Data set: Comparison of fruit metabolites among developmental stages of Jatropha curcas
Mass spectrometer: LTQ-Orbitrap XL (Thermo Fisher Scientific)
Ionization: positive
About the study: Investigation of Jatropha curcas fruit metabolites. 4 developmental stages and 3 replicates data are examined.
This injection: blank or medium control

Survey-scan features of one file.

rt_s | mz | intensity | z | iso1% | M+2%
2328 | 297.058 | 2.6e4 | - | - | -
2328 | 353.214 | 1.6e4 | - | - | -
2330 | 255.195 | 7.2e4 | - | - | -
2330 | 258.279 | 2.4e4 | - | - | -
2330 | 183.174 | 1.8e4 | - | - | -
2330 | 239.164 | 1.7e4 | - | - | -
2332 | 272.222 | 2.2e4 | - | - | -
2335 | 404.319 | 6.2e4 | - | - | -
2335 | 573.488 | 3.2e4 | - | - | -
2335 | 256.235 | 2.0e4 | - | - | -
2335 | 570.827 | 1.7e4 | - | - | -
2337 | 183.138 | 3.0e4 | - | - | -
2337 | 372.257 | 2.1e4 | - | - | -
2337 | 626.279 | 1.8e4 | - | - | -
2337 | 336.223 | 1.6e4 | - | - | -
2337 | 229.141 | 1.6e4 | - | - | -
2339 | 378.044 | 2.4e4 | - | - | -
2340 | 835.410 | 2.4e4 | - | - | -
2342 | 345.246 | 5.3e4 | - | - | -
2342 | 209.190 | 3.0e4 | - | - | -
2346 | 343.274 | 2.3e4 | - | - | -
2347 | 185.154 | 2.0e4 | - | - | -
2347 | 211.206 | 1.7e4 | - | - | -
2349 | 191.179 | 1.8e4 | - | - | -
2349 | 299.149 | 1.7e4 | - | - | -
2351 | 473.265 | 5.6e4 | 1 | 29 | -
2351 | 795.448 | 5.1e4 | 1 | 47 | -
2351 | 534.937 | 4.7e4 | - | - | -
2351 | 1023.486 | 4.6e4 | 1 | 58 | -
2351 | 867.372 | 4.2e4 | 1 | 77 | -
2351 | 516.296 | 2.9e4 | - | - | -
2351 | 790.243 | 2.9e4 | - | - | -
2353 | 797.464 | 5.4e4 | 1 | 43 | -
2353 | 460.269 | 4.5e4 | 1 | 50 | -
2353 | 670.504 | 2.7e4 | - | - | -
2353 | 792.240 | 2.5e4 | - | - | -
2355 | 577.155 | 2.2e4 | - | - | -
2356 | 297.076 | 5.5e4 | - | - | -
2356 | 1080.552 | 2.4e4 | - | - | -
2356 | 577.519 | 2.3e4 | - | - | -
